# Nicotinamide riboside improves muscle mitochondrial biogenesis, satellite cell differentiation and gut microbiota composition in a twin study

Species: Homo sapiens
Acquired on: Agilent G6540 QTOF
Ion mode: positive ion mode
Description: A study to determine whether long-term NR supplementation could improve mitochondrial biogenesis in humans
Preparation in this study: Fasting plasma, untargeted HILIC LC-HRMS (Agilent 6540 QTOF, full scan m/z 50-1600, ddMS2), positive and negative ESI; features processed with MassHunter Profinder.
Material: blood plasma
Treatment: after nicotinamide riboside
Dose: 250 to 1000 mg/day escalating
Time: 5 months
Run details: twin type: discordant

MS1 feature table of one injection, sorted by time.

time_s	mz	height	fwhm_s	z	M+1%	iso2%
728	601.467	4.9e2	15	-	-	-
728	572.460	4.7e2	7	-	-	-
728	265.264	4.5e2	4	-	-	-
728	547.396	4.4e2	7	-	-	-
729	208.170	7.7e2	9	-	-	-
729	223.988	4.9e2	4	-	-	-
729	147.056	4.7e2	14	-	-	-
729	112.039	4.7e2	23	-	-	-
729	267.171	3.9e2	5	-	-	-
730	279.160	6.8e2	10	-	-	-
730	410.347	5.0e2	12	-	-	-
730	542.423	4.6e2	3	-	-	-
730	163.130	4.4e2	9	-	-	-
730	156.139	5.0e2	6	-	-	-
730	210.161	5.0e2	7	-	-	-
730	121.088	4.9e2	7	-	-	-
730	172.956	4.1e2	9	-	-	-
731	214.180	8.7e2	12	-	-	-
731	350.293	7.3e2	7	-	-	-
731	240.199	4.2e2	4	-	-	-
731	227.174	1.9e3	31	-	-	-
731	440.380	7.9e2	23	-	-	-
731	243.205	7.5e2	4	-	-	-
731	306.280	5.3e2	14	-	-	-
731	466.375	4.8e2	21	-	-	-
732	195.185	6.7e2	10	-	-	-
732	183.102	5.3e2	4	-	-	-
732	346.130	3.9e2	12	-	-	-
733	234.097	9.1e2	15	-	-	-
733	243.209	7.0e2	5	-	-	-
733	133.077	6.5e2	6	-	-	-
733	421.350	4.8e2	23	-	-	-
733	311.185	4.5e2	10	-	-	-
733	272.223	4.3e2	5	-	-	-
733	211.143	6.6e2	6	-	-	-
733	452.358	5.6e2	7	-	-	-
733	528.435	5.4e2	6	-	-	-
733	688.516	5.4e2	12	-	-	-
733	200.200	4.6e2	5	-	-	-
733	268.228	4.4e2	8	-	-	-
734	454.370	5.2e2	18	-	-	-
734	297.245	5.1e2	9	-	-	-
734	237.166	5.1e2	5	-	-	-
734	343.294	4.0e2	10	-	-	-
734	155.081	3.9e2	5	-	-	-
734	453.344	5.7e2	7	-	-	-
734	223.993	5.5e2	7	-	-	-
734	312.156	4.5e2	2	-	-	-
735	227.170	1.7e3	4	-	-	-
735	337.327	7.3e2	18	-	-	-
735	230.174	6.0e2	13	-	-	-
735	396.331	5.6e2	6	-	-	-
735	572.462	5.2e2	7	-	-	-
735	244.264	4.9e2	16	-	-	-
735	300.290	4.6e2	5	-	-	-
735	514.417	4.6e2	10	-	-	-
735	202.180	4.3e2	20	-	-	-
735	152.101	4.2e2	6	-	-	-
735	393.319	4.1e2	8	-	-	-
735	201.102	4.0e2	6	-	-	-
736	337.141	6.2e2	3	-	-	-
736	251.153	5.9e2	10	-	-	-
736	251.187	5.8e2	4	-	-	-
736	408.330	5.4e2	10	-	-	-
736	283.176	5.2e2	4	-	-	-
736	300.201	4.7e2	3	-	-	-
736	196.151	4.5e2	7	-	-	-
736	396.354	4.4e2	6	-	-	-
736	59.060	8.2e2	4	-	-	-
736	125.070	4.6e2	11	-	-	-
737	256.176	6.9e2	3	-	-	-
737	178.121	5.8e2	4	-	-	-
737	167.118	5.1e2	14	-	-	-
737	124.039	5.0e2	16	-	-	-
737	280.242	4.5e2	10	-	-	-
737	294.250	4.5e2	6	-	-	-
737	498.397	4.3e2	8	-	-	-
737	786.200	4.3e2	17	-	-	-
737	312.160	7.2e2	4	-	-	-
737	279.157	5.3e2	5	-	-	-
738	256.263	7.4e2	6	-	-	-
738	255.208	5.4e2	6	-	-	-
738	172.134	5.0e2	9	-	-	-
738	169.086	4.8e2	5	-	-	-
739	183.149	4.4e2	4	-	-	-
739	547.400	4.2e2	8	-	-	-
739	498.409	4.7e2	4	-	-	-
740	337.324	6.6e2	6	-	-	-
740	167.154	6.5e2	8	-	-	-
740	280.238	5.8e2	6	-	-	-
740	392.292	5.8e2	7	-	-	-
740	344.226	4.6e2	7	-	-	-
741	676.681	5.0e2	16	-	-	-
741	238.187	4.9e2	8	-	-	-
741	604.385	4.7e2	5	-	-	-
741	252.201	4.3e2	5	-	-	-
741	283.177	4.2e2	9	-	-	-
741	224.131	4.0e2	8	-	-	-
741	199.128	1.3e3	3	-	-	-
742	122.055	1.3e3	4	-	-	-
